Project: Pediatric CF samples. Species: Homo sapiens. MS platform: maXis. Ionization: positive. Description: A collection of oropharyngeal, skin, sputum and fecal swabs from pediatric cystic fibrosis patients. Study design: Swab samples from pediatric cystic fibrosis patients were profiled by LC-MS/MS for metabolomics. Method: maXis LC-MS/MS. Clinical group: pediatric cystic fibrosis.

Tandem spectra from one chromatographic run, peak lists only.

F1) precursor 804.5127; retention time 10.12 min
# Product m/z|Relative %
115.0745|15
149.1340|9
157.1207|8
177.0334|7
184.0710|10
233.1713|16
234.1712|7
241.0364|10
277.2164|10
283.2636|100
313.0284|8
337.1023|9
341.0154|41
349.2597|7
359.0255|21
415.0849|13
471.1442|9
489.3828|7
563.3889|7
636.4685|7
736.5107|8
801.5581|15

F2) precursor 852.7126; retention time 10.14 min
# Product m/z|Relative %
133.0847|7
283.2616|100
284.2657|17
565.4136|4
852.7034|31

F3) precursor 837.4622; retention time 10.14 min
# Product m/z|Relative %
133.0901|6
149.1300|4
175.1356|4
177.1110|6
227.1282|4
233.1723|4
239.1507|5
309.2417|6
309.2776|56
310.2825|9
311.2871|10
429.3718|5
521.3748|4
539.2802|4
716.5374|4
781.3869|6
834.4789|4
834.7067|12
835.4785|25
835.6046|4
835.6865|9
837.4574|100

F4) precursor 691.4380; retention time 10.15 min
# Product m/z|Relative %
135.1159|13
175.1328|12
187.0705|13
223.1001|10
233.0775|18
249.1105|10
251.0891|30
251.1516|11
269.1041|48
309.2799|9
323.2614|9
409.2735|10
467.3817|9
519.2842|13
521.4172|11
579.3026|16
631.4104|26
632.4180|10
688.4728|56
688.5435|10
689.4736|54
691.4447|100

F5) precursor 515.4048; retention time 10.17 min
# Product m/z|Relative %
91.0528|9
107.0852|11
120.9849|8
127.1098|8
135.1203|10
137.0972|9
140.1145|9
163.1442|7
165.0865|9
183.1388|7
233.1502|31
234.1198|7
234.1610|13
252.2404|8
255.2298|19
261.1425|24
262.2244|8
277.1745|8
314.1735|7
316.9334|8
513.4099|8
515.4080|100

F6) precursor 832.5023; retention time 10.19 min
# Product m/z|Relative %
277.2098|7
309.2786|100
310.2832|16
323.0045|7
351.0664|10
367.0286|7
379.1314|7
425.1420|7
435.2010|12
437.2467|6
481.2017|10
487.3431|6
509.2093|6
537.2656|39
538.2719|18
549.4308|7
563.2755|7
639.3306|25
640.3350|11
829.5454|8
829.6160|7
830.6426|9

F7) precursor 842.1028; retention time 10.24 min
# Product m/z|Relative %
117.0916|39
157.1226|24
175.1328|91
186.1252|21
233.1747|68
273.1876|44
349.2563|18
365.1341|31
407.2970|18
425.3070|18
447.2945|18
465.3382|23
497.3654|22
547.4008|22
563.3805|25
621.4189|21
737.4908|20
838.4828|21
839.5621|64
839.6575|100
840.5641|29
842.0968|26

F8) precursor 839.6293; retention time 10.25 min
# Product m/z|Relative %
117.0899|51
157.1217|26
175.1328|100
186.1213|29
215.1460|26
233.1742|52
234.1792|28
251.1870|22
309.2759|21
311.2913|22
349.2577|23
407.3054|23
447.2889|31
499.3747|25
835.4948|24
835.6805|23
836.6542|22
836.7120|39
837.4537|43
837.4977|31
837.5679|27
837.6397|25

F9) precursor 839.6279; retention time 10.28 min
# Product m/z|Relative %
101.0947|19
115.0774|22
117.0900|26
157.1219|42
175.1324|64
233.1747|100
244.1645|30
291.2152|49
302.2090|32
331.2225|22
349.2577|34
365.1368|23
407.3028|26
447.2968|35
499.3758|26
505.3371|25
563.3718|22
621.4133|31
835.7058|20
836.6938|26
837.4661|27
837.5542|20

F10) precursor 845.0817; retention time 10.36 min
# Product m/z|Relative %
117.0921|14
175.1317|11
186.1218|27
215.1446|22
233.1750|13
244.1640|23
273.1880|16
302.2034|12
331.2243|14
389.2503|14
447.2876|21
505.3341|18
563.3746|23
621.4185|14
679.4606|19
738.5055|13
795.5444|13
841.6010|11
842.1036|24
842.6010|46
843.1043|20
845.0815|100

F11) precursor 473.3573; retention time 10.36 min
# Product m/z|Relative %
93.0703|6
116.0611|5
147.1169|6
163.1388|5
169.0942|5
175.1487|5
191.0887|6
217.1229|16
232.1321|5
278.1407|7
309.3217|8
337.0955|9
371.1748|6
390.3562|8
457.2582|5
471.3325|10
473.3553|100

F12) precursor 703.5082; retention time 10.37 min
# Product m/z|Relative %
115.0739|28
117.0925|14
175.1326|22
183.2102|15
197.1119|12
206.1433|20
233.1739|40
264.1784|13
291.2200|18
292.2362|14
309.2815|17
311.2880|32
365.1359|84
389.2570|20
447.2796|15
505.3315|23
505.3725|14
514.3607|12
700.4733|67
700.5739|18
701.4808|100
703.5032|65

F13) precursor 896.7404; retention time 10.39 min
# Product m/z|Relative %
117.0911|6
133.0827|8
183.2116|9
213.1535|4
255.2266|6
281.2464|8
283.2629|100
284.2648|27
285.2704|4
351.2187|4
371.2458|5
425.3055|5
541.8285|4
601.4537|4
629.4781|5
893.7062|7
894.7225|6
896.7358|32

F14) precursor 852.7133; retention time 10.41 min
# Product m/z|Relative %
89.0582|4
283.2629|100
284.2661|15
327.2924|4
849.6837|7
850.7015|7
852.7064|23

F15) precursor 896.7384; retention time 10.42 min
# Product m/z|Relative %
85.1036|4
117.0883|7
157.1206|5
177.1152|8
221.1364|6
272.2617|5
283.2595|100
284.2639|13
337.0981|6
349.2281|4
390.2502|5
669.5114|4
893.5549|4
896.7394|42

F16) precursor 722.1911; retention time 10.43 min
# Product m/z|Relative %
99.0791|9
117.0899|20
157.1011|8
157.1210|24
175.1333|41
233.1739|37
244.1647|9
264.1798|7
283.2642|100
284.2730|10
291.2126|10
349.2538|8
447.2902|9
483.3589|8
505.3357|11
564.3753|7
621.4153|7
679.4650|13
719.4854|16
719.5361|16
720.5433|24
720.6355|35

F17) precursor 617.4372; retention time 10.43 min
# Product m/z|Relative %
133.1009|5
269.2506|10
309.2826|6
311.2912|23
317.2048|5
331.1512|17
332.1559|6
333.1681|33
334.1700|6
335.1784|11
335.2136|5
361.1983|10
361.2384|5
391.1873|6
502.3198|11
503.3412|9
582.4660|6
614.3930|5
614.4372|26
615.4321|29
615.4835|11
617.4371|100

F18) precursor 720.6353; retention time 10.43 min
# Product m/z|Relative %
99.0801|9
115.0771|10
117.0905|13
157.1228|9
175.1293|18
233.1748|25
244.1649|10
283.2605|100
284.2675|26
291.2124|13
389.2552|10
411.3448|9
424.8307|11
467.3130|10
505.3307|21
563.3709|12
623.4411|9
679.4625|11
717.4824|16
718.4998|19
718.6105|10
720.6310|44

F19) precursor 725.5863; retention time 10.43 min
# Product m/z|Relative %
99.0786|8
117.0911|12
175.1340|8
197.1205|9
199.1696|10
283.2596|14
313.1951|12
339.2891|9
351.2154|10
389.2534|9
447.2968|12
466.7948|8
505.3356|9
525.3458|10
563.3708|10
564.3747|11
679.4506|9
722.6354|11
723.4901|10
723.5354|19
723.5844|14
725.5856|100

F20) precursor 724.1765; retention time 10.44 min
# Product m/z|Relative %
117.0895|46
157.1219|50
175.1331|69
209.1319|21
233.1751|75
244.1637|21
283.2629|100
284.2674|44
291.2127|35
389.2524|29
429.2931|21
447.2954|33
467.3011|22
487.3142|20
505.3486|27
621.4195|46
679.4612|30
680.4622|22
720.5456|26
720.6298|37
721.5467|32
721.6465|36

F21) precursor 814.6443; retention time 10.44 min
# Product m/z|Relative %
111.1173|7
117.0899|18
196.1243|7
199.1658|16
200.1709|12
233.1776|9
248.0794|7
283.2585|8
285.2672|8
291.2130|9
293.2106|7
323.2559|12
333.1628|8
409.0699|7
427.2433|7
447.2878|7
473.3490|8
795.5469|10
811.6164|14
812.6418|12
812.6953|9
814.6486|100

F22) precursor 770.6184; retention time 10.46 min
# Product m/z|Relative %
89.0621|6
104.0384|6
159.1216|6
160.0854|6
165.1206|7
184.0748|9
191.1885|6
199.1653|13
200.1831|8
260.2369|7
277.2176|7
283.2583|17
284.2665|15
386.2314|7
471.2611|6
489.2791|6
603.5117|6
622.4035|6
767.5253|10
768.5062|8
768.5620|12
770.6150|100

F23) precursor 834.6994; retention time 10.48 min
# Product m/z|Relative %
117.0889|6
175.1337|5
309.2780|100
310.2827|26
311.2891|14
831.0656|6
834.7014|19

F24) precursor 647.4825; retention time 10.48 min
# Product m/z|Relative %
99.0788|8
133.0978|7
170.1106|7
217.0786|7
217.1190|8
227.2017|9
237.0469|8
261.2162|8
283.2540|7
291.1474|7
296.2410|7
297.2775|12
307.1617|7
335.2171|10
337.1078|33
337.1942|7
355.2803|14
361.1971|12
391.2375|13
644.4437|9
645.4709|40
647.4796|100

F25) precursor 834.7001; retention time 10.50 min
# Product m/z|Relative %
177.1113|4
309.2787|100
310.2825|22
311.2869|7
830.6295|4
834.7023|22

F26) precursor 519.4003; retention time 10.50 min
# Product m/z|Relative %
119.0880|6
121.1004|6
137.0946|5
139.0744|6
141.0997|7
146.1038|6
151.1130|8
176.1410|7
201.1654|8
213.1693|6
233.1145|9
235.1283|100
236.1304|20
255.2256|10
256.2339|8
261.1355|7
283.2619|6
379.3150|7
420.3423|7
517.3369|6
517.3779|10
519.3999|23

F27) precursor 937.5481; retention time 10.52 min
# Product m/z|Relative %
123.1198|2
165.1274|2
207.1350|2
239.1483|2
355.2208|2
377.2593|2
395.0207|6
396.0292|3
413.0301|3
470.1010|3
483.3322|2
517.2006|2
525.1527|3
527.1619|5
674.5065|2
719.5171|2
806.3939|2
933.7272|2
935.5309|39
935.6487|2
935.7271|2
937.5472|100

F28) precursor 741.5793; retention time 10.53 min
# Product m/z|Relative %
122.0741|6
173.1328|6
209.1172|6
215.1783|6
221.1925|6
262.2533|7
297.2620|7
308.2207|7
309.2750|14
319.2338|6
339.2049|7
377.2516|6
395.3686|6
431.2754|6
517.3703|6
700.6088|6
738.5917|7
738.6505|8
739.5054|11
739.5721|18
739.6420|8
741.5836|100

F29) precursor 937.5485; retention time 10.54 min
# Product m/z|Relative %
283.2653|2
395.0256|2
396.0272|2
413.0312|2
414.0309|2
469.0941|5
470.1060|2
525.1563|1
767.4263|2
934.7168|2
935.5331|25
935.7462|2
937.5491|100

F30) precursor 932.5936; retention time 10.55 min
# Product m/z|Relative %
393.0082|36
395.0240|96
396.0266|31
411.0186|48
413.0326|100
414.0359|26
467.0841|19
469.0950|56
470.0994|26
523.1425|22
525.1584|72
526.1537|13
527.1600|12
579.2011|13
581.2258|35
582.2369|11
599.2325|12
655.2952|20
656.2925|18
711.3563|31
712.3778|19
841.4813|24

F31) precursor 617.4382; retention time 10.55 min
# Product m/z|Relative %
95.0898|7
103.0732|6
135.0852|6
137.0805|5
149.0990|7
174.1074|6
197.1145|6
245.1880|6
249.1073|6
269.2454|9
270.2487|7
311.2890|20
312.2962|5
317.1700|7
331.1556|10
333.1653|27
334.1719|8
443.3381|6
459.3394|13
615.4235|20
615.5795|6
617.4370|100

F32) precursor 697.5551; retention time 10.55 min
# Product m/z|Relative %
119.0834|6
125.0946|6
161.1316|8
202.0432|5
241.1156|4
251.1731|6
306.2495|5
333.1660|7
387.2547|5
399.2358|9
411.2787|5
413.2917|5
495.3979|6
525.3477|5
544.0665|5
630.5385|7
631.5281|6
694.5322|7
695.4851|7
695.5375|18
695.5953|6
697.5544|100

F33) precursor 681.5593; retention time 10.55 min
# Product m/z|Relative %
147.1120|7
199.1168|5
233.0712|5
284.2650|5
285.2626|5
291.1895|7
311.2004|5
337.1023|36
338.1078|11
341.2110|5
343.2249|6
365.1360|100
366.1364|27
369.2388|18
395.3622|7
401.2203|6
428.2547|5
493.3871|8
678.4901|6
678.5784|6
679.5945|12
681.5613|77

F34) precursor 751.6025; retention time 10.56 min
# Product m/z|Relative %
97.0708|7
107.0956|6
117.1049|8
119.0835|6
189.1600|8
207.0956|6
215.1480|7
227.2014|38
228.2034|13
255.2243|8
309.2823|20
310.2785|19
311.2943|43
312.3001|17
365.1364|9
423.3634|6
437.3685|6
583.4345|6
748.5551|12
749.5711|18
749.6617|8
751.5999|100

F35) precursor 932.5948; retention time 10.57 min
# Product m/z|Relative %
393.0059|15
395.0239|90
396.0266|18
411.0195|12
413.0332|88
414.0375|15
451.0828|9
467.0818|9
469.0963|100
470.1045|12
471.1011|8
523.1415|14
525.1607|63
526.1592|19
581.2174|28
582.2203|10
600.2348|7
655.2948|24
711.3558|18
712.3605|7
841.4953|16
929.6142|8

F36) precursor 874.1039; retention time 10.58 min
# Product m/z|Relative %
115.0736|18
157.1198|20
175.1317|29
186.1231|14
215.1448|22
233.1736|13
244.1662|28
273.1848|16
302.2078|26
389.2513|20
503.3186|11
505.3358|36
563.3809|21
621.4203|29
622.4266|13
679.4576|23
737.5016|27
795.5485|14
871.1218|47
871.6243|68
872.1299|32
874.1028|100

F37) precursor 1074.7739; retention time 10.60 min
# Product m/z|Relative %
99.0817|20
117.0907|34
157.0994|14
157.1257|14
175.1337|69
204.1553|14
233.1765|100
273.1863|15
299.7308|29
302.2090|16
309.1826|14
319.7418|13
322.2215|19
360.2534|20
407.3176|14
465.3390|15
621.4227|19
795.5439|14
1071.7987|27
1072.2990|47
1072.7977|29
1074.7764|91

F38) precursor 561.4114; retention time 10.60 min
# Product m/z|Relative %
107.0871|3
153.1258|6
161.0543|5
163.1128|4
168.1100|4
189.0941|4
205.0780|5
218.1026|5
255.2361|6
274.1460|4
275.1236|20
276.1756|5
279.1574|4
303.1955|9
305.1737|3
447.4015|3
491.3772|4
518.3904|4
559.1745|3
559.3932|10
559.5125|33
561.4067|100

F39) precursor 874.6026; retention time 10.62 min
# Product m/z|Relative %
117.0912|45
157.1208|30
175.1325|71
186.1234|54
215.1433|33
233.1738|31
244.1623|37
273.1845|37
302.2058|28
447.2919|69
505.3322|30
561.4116|30
563.3768|43
621.4193|61
679.4572|28
737.4988|25
871.1190|58
871.6274|58
872.1257|63
872.6123|48
873.0968|21
874.6035|100

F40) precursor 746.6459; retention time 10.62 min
# Product m/z|Relative %
89.0583|4
309.2774|100
310.2788|15
311.2939|24
312.2936|5
337.1035|6
678.5957|5
742.5683|5
743.5289|7
744.5005|6
744.5500|9
746.6409|5

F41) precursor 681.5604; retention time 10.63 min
# Product m/z|Relative %
199.1687|21
200.1742|4
285.2716|5
337.1034|45
338.1117|6
365.1356|100
366.1341|17
617.3707|7
678.5263|4
678.5965|5
679.5170|9
681.5675|53

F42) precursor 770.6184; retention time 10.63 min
# Product m/z|Relative %
90.9770|5
115.0794|4
127.0724|4
184.0734|6
195.0018|7
199.1662|12
283.2672|16
284.2632|11
285.2699|5
337.1037|8
349.2166|4
373.0532|5
411.3644|4
441.1910|4
517.3867|5
631.5294|4
699.4905|5
701.5233|4
767.5236|5
767.6135|7
768.5912|12
770.6206|100

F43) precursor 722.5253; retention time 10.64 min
# Product m/z|Relative %
117.0904|16
157.1211|9
175.1325|25
186.1238|7
215.1510|7
233.1745|29
244.1650|8
273.2020|7
283.2612|100
284.2668|19
291.2145|12
349.2551|7
380.2445|6
389.2520|11
407.2938|6
447.2913|13
505.3371|12
525.3521|7
563.3778|13
621.4126|10
679.4577|12
720.6326|54

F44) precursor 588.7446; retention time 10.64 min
# Product m/z|Relative %
115.0784|36
117.0919|38
157.1197|42
175.1341|82
215.1498|30
233.1695|45
283.2624|50
307.1847|100
319.1893|86
329.2052|38
331.2066|33
389.2518|52
411.3706|39
445.2887|39
447.2961|45
467.2997|32
496.8247|31
505.3320|76
563.3837|84
585.3989|50
585.4424|34
586.4491|42

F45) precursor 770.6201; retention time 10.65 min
# Product m/z|Relative %
135.1105|4
157.1231|4
184.0748|5
193.1128|4
195.1795|5
199.1749|4
233.1687|5
260.2352|7
261.9492|4
262.1819|4
280.2609|4
283.2669|9
284.2682|12
317.2002|5
347.1888|5
515.3752|5
766.5814|5
767.5555|7
767.5984|8
768.5390|4
768.6265|6
770.6191|100

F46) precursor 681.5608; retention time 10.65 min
# Product m/z|Relative %
133.0912|5
183.1068|4
199.1713|24
283.2669|6
284.2621|5
337.1039|45
338.1028|7
365.1353|100
366.1341|16
367.1450|10
399.1768|4
401.2335|8
678.5853|4
679.4744|6
679.5486|9
679.5969|4
681.5636|78

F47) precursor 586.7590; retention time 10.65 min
# Product m/z|Relative %
117.0941|30
157.1039|24
177.1127|25
177.1660|27
215.1564|37
233.1742|55
283.2599|39
291.2063|25
303.1536|26
322.2040|28
329.2041|34
390.2599|27
397.3442|41
411.3595|31
429.2740|25
447.2889|100
503.3126|34
505.3324|59
519.4017|47
561.3596|28
563.3679|40
583.4393|51

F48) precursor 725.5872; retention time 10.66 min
# Product m/z|Relative %
117.0898|13
157.1221|11
175.1318|16
186.1244|13
233.1758|14
244.1649|7
283.2565|7
284.2662|12
291.2163|6
380.2404|7
389.2481|13
438.2855|8
447.2932|15
448.2910|7
505.3334|15
525.3483|7
563.3846|7
621.4119|11
679.4579|14
722.6350|7
723.5652|9
725.5867|100

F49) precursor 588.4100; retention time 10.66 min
# Product m/z|Relative %
117.0911|96
157.1302|40
175.1312|100
197.1176|41
233.1740|66
329.2034|54
331.2045|46
332.2078|56
380.2378|95
389.2557|54
390.2460|65
398.3460|52
411.3562|75
412.3668|69
447.2858|92
505.3346|42
506.3385|67
545.3776|62
564.3837|49
585.4456|77
586.4104|53
586.4633|48

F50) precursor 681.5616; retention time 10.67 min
# Product m/z|Relative %
153.0893|5
183.1042|5
199.1695|23
200.1665|6
200.2370|5
279.1634|5
283.2620|12
284.2660|10
293.2081|5
327.1913|5
337.1028|69
338.1120|7
343.2164|5
365.1326|100
366.1355|25
367.1414|8
399.2112|9
401.2271|5
613.4807|7
679.5328|11
679.5927|8
681.5588|88

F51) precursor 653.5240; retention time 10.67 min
# Product m/z|Relative %
151.1087|4
153.0933|6
299.1673|4
300.2847|5
337.1016|100
338.1063|28
361.2345|6
401.2335|8
651.5151|14
653.5331|41

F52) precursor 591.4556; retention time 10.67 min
# Product m/z|Relative %
107.0826|11
199.1709|15
203.1084|13
259.1648|12
305.1736|27
307.1872|100
308.1892|26
309.1944|13
313.1987|22
319.1874|21
323.1774|12
371.2463|14
389.2612|14
447.2909|10
467.3104|17
505.3337|17
563.3737|20
564.3931|13
574.4003|10
588.5509|21
589.4042|12
591.4548|28

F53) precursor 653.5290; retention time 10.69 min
# Product m/z|Relative %
167.0663|4
179.1093|4
183.0991|5
282.2710|6
337.1029|100
338.1047|32
339.1103|8
345.2355|4
361.2527|5
373.2397|7
399.2114|5
401.2318|6
411.3639|5
583.4164|5
650.4904|5
651.5205|15
651.5605|18
653.5233|52

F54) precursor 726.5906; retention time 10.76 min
# Product m/z|Relative %
117.0889|19
233.1713|13
389.2482|13
390.2518|12
409.2606|13
438.2851|23
447.2914|21
448.2924|12
467.3106|28
467.8151|17
496.3309|19
496.8240|10
505.3347|35
506.3362|13
525.3524|18
563.3748|16
583.3915|12
621.4210|12
679.4611|27
680.4688|13
723.5682|13
726.5911|100

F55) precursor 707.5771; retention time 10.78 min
# Product m/z|Relative %
123.1170|5
134.1059|6
151.1110|5
235.1767|5
239.1438|5
243.9491|4
255.2302|5
292.2258|5
310.2811|14
311.2926|49
312.3045|10
365.1346|85
366.1347|10
395.2570|5
397.2163|5
499.3719|5
505.3335|5
553.3513|5
690.5314|6
704.5129|11
705.5218|11
707.5775|100

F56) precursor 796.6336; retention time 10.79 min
# Product m/z|Relative %
165.0918|6
184.0803|6
216.1555|5
225.1171|6
255.2276|5
267.1503|8
309.2779|13
310.2774|11
311.2909|11
312.2908|5
313.2900|5
337.0996|7
365.1299|6
383.2020|5
384.7952|5
515.4337|6
792.6860|5
793.5570|6
793.6099|8
794.5549|5
794.6589|8
796.6345|100

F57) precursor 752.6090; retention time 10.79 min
# Product m/z|Relative %
95.0833|5
120.0877|5
157.1058|6
259.1859|5
283.2672|11
309.2737|7
311.2857|17
312.2997|12
355.3138|5
442.3163|7
470.3195|6
484.3685|5
613.4627|5
615.4753|10
731.4422|8
739.5213|5
749.5199|10
749.5981|15
750.5126|5
750.5751|7
750.6309|9
752.6077|100

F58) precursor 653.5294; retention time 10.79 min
# Product m/z|Relative %
153.0916|5
279.1577|6
317.2125|6
337.1049|100
338.1090|36
343.2232|5
345.2418|6
369.2348|6
401.2306|11
411.3559|8
651.5106|12
653.5355|26

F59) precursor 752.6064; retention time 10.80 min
# Product m/z|Relative %
125.0961|8
145.0972|5
189.1663|5
195.1050|6
201.1627|6
216.9258|5
237.1648|5
311.2890|16
312.2964|11
319.2254|8
337.1094|5
411.2444|5
423.2399|5
465.3195|5
465.3630|5
684.4690|6
749.5972|7
750.4907|8
750.5430|7
750.5975|5
750.6586|6
752.6050|100

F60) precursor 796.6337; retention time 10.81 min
# Product m/z|Relative %
109.1009|7
121.1006|10
133.0838|11
164.0789|8
177.1168|8
215.1416|9
226.9503|9
227.1982|7
251.0923|7
253.2146|7
309.2760|16
310.2839|17
311.2881|14
337.1063|7
387.2548|7
419.2281|7
481.3698|8
793.5923|7
793.6698|6
794.5988|9
794.6545|11
796.6395|100

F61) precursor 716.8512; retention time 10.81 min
# Product m/z|Relative %
117.0917|12
157.1172|7
175.1338|9
215.1624|8
233.1745|23
251.1839|6
262.1966|8
279.2331|10
283.2603|100
291.2157|7
307.2678|7
409.2672|7
439.2917|7
483.3466|7
505.3317|7
541.3919|8
622.4247|6
679.4669|8
713.5226|8
713.5834|8
714.4886|10
714.5426|9

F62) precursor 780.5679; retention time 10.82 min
# Product m/z|Relative %
115.0738|23
117.0901|47
175.1109|16
175.1334|100
215.1532|25
233.1744|56
244.1664|22
273.1890|18
291.2177|41
344.8916|15
409.2644|18
447.2964|39
467.3091|19
505.3387|21
554.3710|16
563.3743|21
621.4148|20
679.4494|17
737.4993|36
777.6143|17
778.6055|18
780.5634|17

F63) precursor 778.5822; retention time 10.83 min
# Product m/z|Relative %
115.0783|12
117.0894|36
157.1204|27
159.1361|17
175.1325|100
176.1397|12
233.1736|39
273.1983|16
291.2164|26
302.2115|28
389.2593|11
407.2980|11
447.2968|15
505.3361|31
506.3361|10
563.3730|20
621.4191|30
679.4557|18
738.5041|10
775.5698|19
776.5724|19
778.5865|14
